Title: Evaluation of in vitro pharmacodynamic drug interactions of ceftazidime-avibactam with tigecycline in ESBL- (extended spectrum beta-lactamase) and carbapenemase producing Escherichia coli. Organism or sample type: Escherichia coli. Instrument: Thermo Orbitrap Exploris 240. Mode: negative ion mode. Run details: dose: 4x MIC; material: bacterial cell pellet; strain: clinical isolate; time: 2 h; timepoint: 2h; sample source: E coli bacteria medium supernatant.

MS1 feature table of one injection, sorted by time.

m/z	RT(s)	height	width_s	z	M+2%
619.6395	42	2.4e6	4	1	-
549.5614	42	2.2e6	4	1	-
443.3746	42	1.7e6	4	-	-
296.2595	42	1.4e6	4	-	-
401.3640	42	1.4e6	3	-	-
426.3595	42	1.3e6	4	-	-
429.3952	42	1.3e6	4	-	-
352.3224	42	1.2e6	3	-	-
507.4784	42	1.1e6	6	-	-
167.0715	42	1.1e6	4	-	-
357.3016	42	1.0e6	5	-	-
633.6549	42	9.9e5	4	-	-
313.2861	42	9.7e5	4	-	-
324.2911	42	9.7e5	4	-	-
429.3589	42	9.1e5	6	-	-
441.3591	42	8.9e5	4	-	-
499.4005	42	8.9e5	3	-	-
441.3954	42	8.7e5	5	-	-
505.4992	42	8.6e5	4	-	-
420.2146	42	8.4e5	5	-	-
415.3435	42	7.4e5	5	-	-
445.3538	42	7.4e5	4	-	-
471.4055	42	7.3e5	4	-	-
282.2440	42	7.3e5	4	-	-
413.3277	42	7.3e5	4	-	-
549.5251	42	7.1e5	5	-	-
618.6269	42	6.8e5	2	-	-
427.3435	42	6.6e5	3	-	-
421.3692	42	6.6e5	5	-	-
585.5103	42	6.4e5	3	-	-
457.2963	42	6.4e5	5	-	-
501.4526	42	6.1e5	3	-	-
497.4215	42	6.0e5	5	-	-
427.4160	42	5.8e5	3	-	-
473.3488	42	5.7e5	3	-	-
485.3849	42	5.5e5	2	-	-
457.3904	42	5.3e5	4	-	-
589.5930	42	4.8e5	3	-	-
561.5611	42	4.5e5	4	-	-
557.4788	42	4.3e5	4	-	-
